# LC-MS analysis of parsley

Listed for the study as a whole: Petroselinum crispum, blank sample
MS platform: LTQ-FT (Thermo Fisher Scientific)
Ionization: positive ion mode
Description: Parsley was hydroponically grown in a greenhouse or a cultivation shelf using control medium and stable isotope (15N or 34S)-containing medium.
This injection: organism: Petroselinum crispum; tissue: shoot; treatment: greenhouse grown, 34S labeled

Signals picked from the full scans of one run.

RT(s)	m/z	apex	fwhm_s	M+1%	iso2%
2339	549.1248	5.4e4	17	28	-
2339	382.2075	5.4e4	19	19	-
2339	547.2970	5.1e4	13	28	-
2339	757.2197	3.3e4	13	27	-
2339	569.2789	2.5e4	13	-	-
2339	365.1809	2.4e4	15	-	-
2341	356.0966	3.3e4	13	-	-
2341	526.2009	2.9e4	21	-	-
2341	581.5887	2.9e4	11	-	-
2341	650.0110	2.6e4	13	-	-
2341	613.8986	2.4e4	11	-	-
2343	595.1667	8.3e4	15	31	-
2343	372.2231	3.1e4	15	-	-
2345	482.2602	8.2e4	15	26	-
2345	522.2188	3.1e4	26	13	-
2347	354.1761	3.9e4	17	15	-
2347	451.1239	3.4e4	19	22	-
2349	450.1973	3.2e4	15	-	-
2349	526.2394	2.4e4	8	-	-
2349	581.6333	2.3e4	10	-	-
2349	650.0576	2.3e4	8	-	-
2353	344.1736	1.1e5	15	11	4
2353	372.2050	7.5e4	15	-	-
2353	389.2172	4.9e4	33	21	-
2353	566.2086	3.6e4	17	24	-
2353	309.1364	2.9e4	11	-	-
2354	638.3599	1.0e5	15	30	5
2354	521.2597	4.1e4	15	23	-
2354	462.1432	3.6e4	13	24	-
2354	456.2442	2.7e4	28	22	-
2356	464.1389	6.3e4	13	26	-
2356	561.2182	3.9e4	15	26	-
2356	536.2737	3.6e4	15	18	-
2358	726.4125	8.6e4	13	37	8
2358	453.2099	4.8e4	15	15	-
2358	665.3752	4.4e4	11	35	-
2358	661.3074	3.9e4	13	41	-
2358	582.2760	3.0e4	15	24	-
2358	315.1802	2.8e4	13	-	-
2358	432.2729	2.7e4	15	-	-
2360	460.3118	5.8e4	15	27	-
2360	371.2277	3.1e4	15	21	24
2360	997.2987	2.3e4	11	47	-
2362	483.2802	5.8e4	11	34	-
2362	526.2291	3.1e4	6	-	-
2362	581.6184	3.0e4	19	-	-
2362	650.0444	2.7e4	18	-	-
2362	613.9322	2.5e4	8	-	-
2366	521.2023	3.7e4	16	30	-
2366	622.2744	2.8e4	12	29	-
2366	430.2285	2.7e4	14	-	-
2368	556.2395	3.4e4	19	33	-
2368	581.6109	3.1e4	17	-	-
2368	526.2219	2.9e4	10	-	-
2368	613.9224	2.6e4	12	-	-
2370	714.1886	3.1e4	12	35	-
2370	527.2534	2.8e4	30	-	-
2372	422.2025	3.7e4	21	23	-
2372	581.6006	2.9e4	35	-	-
2374	432.2597	6.6e4	15	18	-
2374	613.9093	2.3e4	22	-	-
2376	790.4234	8.8e4	12	39	10
2376	859.2152	8.3e4	15	48	14
2376	404.2283	7.4e4	12	18	-
2376	813.2098	4.3e4	15	42	-
2376	562.2712	3.7e4	15	-	-
2378	414.2337	1.0e5	12	15	-
2378	613.2498	7.2e4	12	29	-
2378	631.2608	6.6e4	12	33	-
2378	648.2870	6.3e4	12	26	-
2378	866.4396	6.2e4	12	49	16
2378	786.4134	5.2e4	12	34	-
2378	595.1667	4.7e4	23	28	-
2378	519.2441	3.5e4	12	23	-
2378	526.1970	3.4e4	8	-	-
2378	650.0073	3.1e4	12	-	-
2378	339.0923	3.1e4	16	-	-
2378	613.8971	3.0e4	12	-	-
2378	472.2393	2.6e4	14	16	-
2378	552.5093	2.3e4	10	-	-
2380	509.2234	1.1e5	18	23	-
2380	681.1671	6.9e4	14	31	-
2382	581.5880	3.5e4	10	-	-
2382	445.2072	3.4e4	18	26	-
2382	526.2070	3.1e4	33	-	-
2382	480.4509	2.4e4	32	-	-
2382	410.1660	2.4e4	23	-	-
2382	690.6320	2.3e4	12	-	-
2384	625.1771	6.6e4	13	28	-
2384	546.2187	3.3e4	15	29	-
2384	483.1978	3.2e4	37	-	-
2386	479.2127	6.0e4	24	-	-
2386	526.2199	3.1e4	18	-	-
2386	650.0315	2.9e4	18	-	-
2386	465.2336	2.9e4	11	18	-
2386	480.4631	2.3e4	22	-	-
2388	549.1245	4.1e4	17	27	-
2388	565.1194	3.5e4	13	-	-
2388	615.3046	3.4e4	11	26	-
2388	569.2811	2.9e4	15	36	-
